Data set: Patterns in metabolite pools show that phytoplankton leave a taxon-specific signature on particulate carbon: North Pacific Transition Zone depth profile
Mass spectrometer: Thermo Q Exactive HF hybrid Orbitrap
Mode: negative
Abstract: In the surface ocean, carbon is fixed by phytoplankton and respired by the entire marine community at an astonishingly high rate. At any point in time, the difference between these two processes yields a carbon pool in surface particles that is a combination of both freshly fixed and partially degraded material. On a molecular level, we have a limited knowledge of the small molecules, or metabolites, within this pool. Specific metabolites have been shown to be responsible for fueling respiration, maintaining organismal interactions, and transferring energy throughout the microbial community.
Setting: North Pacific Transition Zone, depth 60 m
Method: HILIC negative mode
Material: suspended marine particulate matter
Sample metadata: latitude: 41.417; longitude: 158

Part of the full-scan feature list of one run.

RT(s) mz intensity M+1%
1072 117.040 1.5e5 -
1073 61.003 4.0e5 -
1073 118.941 9.6e4 -
1074 105.045 1.7e5 -
1074 133.051 1.1e5 -
1075 115.003 9.2e4 -
1078 61.998 2.1e5 -
1078 61.010 1.2e5 -
1078 61.009 1.8e5 -
1078 97.958 1.3e5 -
1079 171.067 1.6e5 -
1081 227.539 1.8e5 -
1082 116.906 1.4e5 -
1082 112.936 1.3e5 -
1083 226.054 1.2e5 -
1085 103.988 1.4e5 -
1087 138.937 2.4e5 -
1087 112.998 1.1e5 -
1087 164.934 1.0e5 -
1087 114.019 9.3e4 -
1090 61.027 3.4e5 -
1090 118.903 1.1e5 -
1091 136.051 3.3e5 -
1091 92.024 3.0e5 -
1091 134.035 3.0e5 -
1091 95.024 2.2e5 -
1091 157.051 1.8e5 -
1091 159.067 1.7e5 -
1091 82.040 1.3e5 -
1091 111.055 1.3e5 -
1092 227.538 1.6e5 -
1093 163.062 2.9e5 -
1093 122.035 2.5e5 -
1093 132.867 1.5e5 -
1093 216.830 1.2e5 -
1094 150.067 1.7e5 -
1096 223.798 1.0e5 -
1097 61.027 3.1e5 -
1097 61.009 1.6e5 -
1098 184.007 1.4e5 -
1099 171.138 9.7e4 -
1101 212.835 2.6e5 -
1101 129.055 1.8e5 -
1101 158.008 1.3e5 -
1102 107.043 1.6e5 -
1103 133.051 2.0e5 -
1103 171.067 1.7e5 -
1103 108.019 1.4e5 -
1103 206.952 1.4e5 -
1103 150.950 8.1e4 -
1105 101.035 1.3e5 -
1105 125.035 1.3e5 -
1108 93.008 1.8e5 -
1108 112.985 1.1e5 -
1109 61.004 2.0e5 -
1109 138.066 1.7e5 -
1110 145.051 3.5e5 -
1110 111.019 1.1e5 -
1110 107.933 9.9e4 -
1110 213.073 9.4e4 -
1110 223.798 7.4e4 -
1111 226.054 1.0e5 -
1113 227.535 2.3e5 -
1113 129.055 1.3e5 -
1116 97.972 1.3e5 -
1117 74.024 1.2e5 -
1118 175.062 1.9e5 -
1118 129.091 1.2e5 -
1118 150.067 2.0e5 -
1118 110.035 1.6e5 -
1120 60.957 3.5e5 -
1120 131.035 3.2e5 -
1120 118.040 2.6e5 -
1120 159.067 2.3e5 -
1120 227.538 1.9e5 -
1120 133.051 1.9e5 -
1120 149.046 1.7e5 -
1120 121.040 1.4e5 -
1120 152.046 9.7e4 -
1122 130.040 2.2e5 -
1122 124.051 1.7e5 -
1122 171.139 1.2e5 -
1124 60.974 1.9e5 -
1124 60.975 1.5e5 -
1124 223.798 1.0e5 -
1125 97.040 1.4e5 -
1126 348.870 3.2e5 -
1126 98.024 2.2e5 -
1127 61.027 2.7e5 -
1128 132.867 1.2e5 -
1128 138.066 1.2e5 -
1128 137.035 1.2e5 -
1128 125.035 1.3e5 -
1128 252.921 1.2e5 -
1128 162.067 1.1e5 -
1129 65.013 2.5e5 -
1129 138.019 8.9e4 -
1130 227.537 2.0e5 -
1130 101.035 1.4e5 -
1131 61.018 3.1e5 -
1132 147.067 1.4e5 -
1135 121.040 1.3e5 -
1135 189.078 9.3e4 -
1136 184.007 9.6e4 -
1138 61.008 1.5e5 -
1138 116.906 1.1e5 -
1138 61.009 2.1e5 -
1138 60.975 1.9e5 -
1140 187.062 1.4e5 -
1140 129.091 1.2e5 -
1140 206.952 1.1e5 -
1140 118.903 1.0e5 -
1141 61.002 4.3e5 -
1141 223.798 1.2e5 -
1142 103.988 1.4e5 -
1143 61.027 3.2e5 -
1143 158.008 1.4e5 -
1145 104.985 1.0e5 -
1146 138.937 1.1e5 -
1148 60.974 1.5e5 -
1148 91.029 4.7e5 -
1148 145.051 3.6e5 -
1148 147.067 1.3e5 -
1149 121.051 2.1e5 -
1149 61.009 1.8e5 -
1149 117.040 1.3e5 -
1152 60.957 3.7e5 -
1152 157.051 2.3e5 -
1152 124.051 1.4e5 -
1152 133.051 1.4e5 -
1153 150.950 1.4e5 -
1153 108.019 1.2e5 -
1154 346.872 4.1e5 -
1155 223.798 1.0e5 -
1156 117.018 1.2e5 -
1157 226.054 1.1e5 -
1159 92.024 3.6e5 -
1159 157.051 1.9e5 -
1159 252.921 1.0e5 -
1161 116.934 4.3e5 -
1161 61.027 2.6e5 -
1161 227.533 2.3e5 -
1161 172.976 1.1e5 -
1162 97.040 1.4e5 -
1162 129.055 1.3e5 -
1163 60.974 1.9e5 -
1163 216.830 8.7e4 -
1165 158.008 1.2e5 -
1166 65.013 4.3e5 -
1166 107.024 2.6e5 -
1166 82.040 2.2e5 -
1166 111.055 1.9e5 -
1166 110.035 1.8e5 -
1166 133.051 1.5e5 -
1166 74.024 1.4e5 -
1166 60.979 1.4e5 -
1166 99.019 1.3e5 -
1166 100.039 1.2e5 -
1166 107.043 1.1e5 -
1167 61.002 3.4e5 -
1167 238.892 3.2e5 -
1167 97.972 1.1e5 -
1167 107.933 1.0e5 -
1168 103.988 1.4e5 -
1168 226.054 1.2e5 -
1168 104.985 1.1e5 -
1169 61.009 2.3e5 -
1169 60.974 2.2e5 -
1169 206.952 1.2e5 -
1170 61.027 2.9e5 -
1170 227.536 2.1e5 -
1178 171.067 1.6e5 -
1178 223.798 8.9e4 -
1179 206.952 1.2e5 -
1180 61.009 2.0e5 -
1180 61.008 1.8e5 -
1181 107.049 8.0e4 -
1182 60.974 1.8e5 -
1182 129.091 1.6e5 -
1182 111.055 1.2e5 -
1184 118.903 1.5e5 -
1185 64.000 1.4e5 -
1186 104.985 1.7e5 -
1186 172.976 1.0e5 -
1187 60.974 2.1e5 -
1188 216.830 1.1e5 -
1188 150.950 9.9e4 -
1191 134.035 4.5e5 -
1191 148.051 4.1e5 -
1191 82.029 3.8e5 -
1191 130.040 3.7e5 -
1191 120.056 3.2e5 -
1191 65.013 3.1e5 -
1191 163.062 2.8e5 -
1191 159.067 2.8e5 -
1191 189.078 2.8e5 -
1191 121.051 2.7e5 -
1191 124.051 2.6e5 -
1191 133.051 2.4e5 -
1191 175.062 2.3e5 -
